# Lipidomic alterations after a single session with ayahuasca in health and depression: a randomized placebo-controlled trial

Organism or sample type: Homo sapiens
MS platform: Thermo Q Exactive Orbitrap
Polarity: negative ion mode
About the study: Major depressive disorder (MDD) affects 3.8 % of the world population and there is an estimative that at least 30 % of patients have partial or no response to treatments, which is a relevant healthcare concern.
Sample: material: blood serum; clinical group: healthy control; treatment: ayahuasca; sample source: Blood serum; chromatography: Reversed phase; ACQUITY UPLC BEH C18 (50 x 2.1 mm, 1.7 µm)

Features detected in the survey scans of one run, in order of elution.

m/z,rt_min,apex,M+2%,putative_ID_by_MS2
252.8841,0.75,5.6e5,-,
171.9811,0.75,5.5e5,-,
353.1605,0.75,5.4e5,-,
167.0210,0.76,3.3e7,-,
134.8947,0.76,1.8e6,-,
172.9913,0.76,1.7e6,-,
119.9470,0.76,1.6e6,-,
132.8679,0.76,1.1e6,-,
154.9187,0.76,7.5e5,-,
134.8651,0.76,6.8e5,-,
225.0404,0.76,6.6e5,-,
203.0021,0.76,6.2e5,-,
136.8916,0.76,6.0e5,-,
165.0193,0.76,6.0e5,-,
252.9787,0.76,5.8e5,-,
152.8837,0.76,5.1e5,-,
187.0070,0.77,1.3e7,4,C7H7O4S-
401.0876,0.77,3.0e6,-,
353.0136,0.77,1.5e6,45,
250.9816,0.77,1.4e6,-,
239.0923,0.77,1.0e6,-,
245.0488,0.77,9.3e5,-,
445.1139,0.77,7.9e5,-,
280.9739,0.77,7.3e5,-,
268.8010,0.77,6.6e5,-,
130.9573,0.77,5.6e5,-,
208.9346,0.79,2.6e7,-,
210.9316,0.79,1.1e7,-,
128.0353,0.79,3.1e6,-,C5H6NO3-
209.9342,0.79,2.4e6,-,
116.9725,0.79,2.0e6,-,
367.1584,0.79,1.9e6,-,
593.1300,0.79,1.8e6,7,C30H25O13-
211.9312,0.79,9.5e5,-,
118.9695,0.79,6.6e5,-,
212.9284,0.79,6.4e5,-,
286.9120,0.80,1.0e7,-,
232.9246,0.80,7.0e6,-,
288.9090,0.80,3.9e6,-,
364.8891,0.80,1.9e6,-,
287.9116,0.80,1.4e6,-,
369.1740,0.80,1.1e6,-,
268.9014,0.80,8.1e5,-,
334.8966,0.80,6.8e5,-,
624.4339,0.80,6.5e5,-,
234.9214,0.80,6.1e5,-,
737.5185,0.80,5.9e5,-,
289.9085,0.80,5.4e5,-,
511.3497,0.80,5.2e5,-,
366.9005,0.81,3.2e6,95,
313.9310,0.81,2.1e6,-,
370.8943,0.81,1.0e6,-,
346.8787,0.81,8.6e5,-,
233.9242,0.81,8.6e5,-,
366.8865,0.81,7.5e5,-,
328.9589,0.81,5.3e5,-,
309.1708,0.86,4.3e6,-,C17H25O5-
171.1027,0.86,1.1e6,-,
305.0233,0.87,1.8e6,-,
293.1760,0.88,5.3e7,2,C17H25O4-
375.1788,0.88,5.1e6,3,
236.1053,0.88,4.5e6,-,
221.1546,0.88,2.4e6,-,
127.0013,0.88,1.9e6,-,
378.1533,0.88,1.7e6,-,
220.1465,0.88,1.0e6,-,
457.1820,0.88,7.4e5,-,
356.1714,0.88,5.1e5,-,
171.0275,0.89,9.0e5,-,
174.0019,0.89,8.5e5,-,
239.1289,0.91,1.4e6,-,C13H19O4-
269.0880,0.94,9.4e5,-,C9H17O9-
215.0328,0.95,1.9e7,32,
179.0561,0.95,5.9e6,1,
242.0517,0.95,4.4e6,2,
161.0455,0.95,1.3e6,-,
113.0245,0.95,8.6e5,-,
239.0771,0.95,8.4e5,-,
119.0350,0.95,7.5e5,-,
143.0349,0.95,7.1e5,-,
387.0261,0.95,5.6e5,-,
101.0244,0.95,5.2e5,-,
143.1076,0.97,3.8e6,-,C8H15O2-
223.0823,0.97,8.5e5,-,C8H15O7-
141.0112,0.97,4.9e5,-,
124.0074,0.98,9.3e5,-,
265.1480,0.98,6.1e5,-,
297.1528,1.00,5.2e5,-,
963.6869,1.02,4.2e6,16,
136.0165,1.02,2.8e6,-,
138.0197,1.02,1.7e6,-,
567.8920,1.02,8.3e5,-,
790.5782,1.02,6.9e5,-,
353.0136,1.02,6.8e5,45,
1076.7709,1.02,6.4e5,23,
737.5185,1.03,1.7e7,11,
850.6025,1.03,1.7e7,14,
713.4739,1.03,7.0e6,35,
151.0400,1.03,6.5e6,-,
740.4932,1.03,5.7e6,11,
157.1233,1.03,4.8e6,-,
826.5583,1.03,3.6e6,41,
627.4087,1.03,2.8e6,6,
853.5768,1.03,2.3e6,15,
121.0295,1.03,2.2e6,-,
314.9282,1.03,1.2e6,-,
836.5871,1.03,7.3e5,20,
380.0327,1.03,7.1e5,15,
939.6425,1.03,6.7e5,44,
421.1868,1.03,6.1e5,-,
517.2864,1.03,6.0e5,20,
473.2601,1.03,5.5e5,-,
435.2024,1.04,1.6e7,4,C23H31O8-
514.3245,1.04,3.1e6,6,
411.1579,1.04,2.7e6,25,
438.1769,1.04,2.7e6,-,
624.4342,1.04,2.6e6,6,
600.3898,1.04,2.5e6,30,
487.3056,1.04,1.7e6,28,
723.5028,1.04,7.0e5,13,
468.2816,1.05,1.6e6,6,
180.0666,1.05,8.3e5,-,
511.3497,1.05,8.2e5,-,
677.4954,1.05,7.4e5,-,
297.1343,1.05,6.9e5,-,
477.2130,1.09,3.2e6,5,
311.1687,1.09,1.7e6,7,
203.0826,1.11,1.5e6,-,
793.3809,1.13,7.1e5,17,
130.0873,1.15,2.3e6,-,
164.0717,1.15,1.2e6,-,
116.0717,1.16,6.0e5,-,
114.0561,1.20,5.7e5,-,
325.1842,1.21,1.5e6,-,
145.0618,1.21,9.9e5,-,C5H9N2O3-
219.1058,1.21,6.2e5,-,
179.0714,1.24,3.6e6,-,
445.1868,1.25,1.1e6,-,
722.3188,1.25,6.4e5,12,
719.3441,1.26,9.7e5,13,
339.1998,1.37,1.0e6,8,
473.2181,1.40,1.9e6,7,
156.9908,1.41,4.5e6,7,
199.1704,1.44,1.7e6,-,
448.1743,1.55,4.2e6,4,
445.1997,1.55,2.8e6,4,
421.1553,1.55,2.3e6,29,
233.1034,1.59,8.2e5,-,
473.2825,1.62,7.4e5,11,
310.9021,1.68,1.4e6,-,
250.1449,1.70,2.0e6,-,
292.8916,1.81,1.3e6,-,
391.9083,1.81,5.3e5,-,
313.9310,1.83,1.6e6,-,
169.9288,1.84,9.7e5,-,
146.9659,1.86,2.1e7,-,
167.9317,1.86,3.2e6,-,
119.9470,1.86,1.1e6,-,
127.0013,1.88,5.7e6,-,
336.9641,1.91,1.1e6,-,
522.9520,1.91,8.6e5,-,
604.9553,1.91,5.7e5,-,
141.0169,1.92,2.5e8,1,
305.0230,1.92,3.8e7,2,
223.0199,1.92,2.7e7,1,
387.0262,1.92,2.6e7,2,
469.0291,1.92,1.0e7,3,
551.0324,1.92,5.4e6,4,
254.9611,1.92,2.8e6,-,
633.0354,1.92,2.3e6,-,
373.0104,1.92,2.2e6,-,
291.0075,1.92,2.1e6,-,
358.9460,1.92,1.5e6,7,
440.9491,1.92,1.3e6,-,
455.0137,1.92,1.2e6,-,
276.9430,1.92,1.0e6,-,
345.0154,1.92,1.0e6,-,
209.0043,1.92,9.4e5,-,
116.9725,1.92,9.2e5,-,
715.0389,1.92,9.1e5,-,
301.2174,1.92,8.2e5,-,
403.0001,1.92,8.1e5,-,
537.0167,1.92,7.8e5,-,
362.9817,1.92,6.7e5,-,
485.0032,1.92,5.4e5,-,
427.0186,1.92,5.0e5,-,
143.9912,1.93,1.2e6,-,
418.9671,1.93,9.8e5,-,
396.9306,1.93,9.0e5,-,
320.9970,1.93,7.6e5,-,
500.9161,1.93,6.4e5,13,
478.9339,1.93,5.6e5,-,
418.9128,1.94,7.7e5,15,
381.0092,1.94,6.9e5,-,
141.0529,1.94,5.7e5,-,
200.9452,1.94,5.6e5,-,
336.9097,1.94,5.4e5,-,
233.1546,2.01,2.5e6,-,
146.9659,2.03,2.1e7,-,
119.9470,2.03,1.2e6,-,
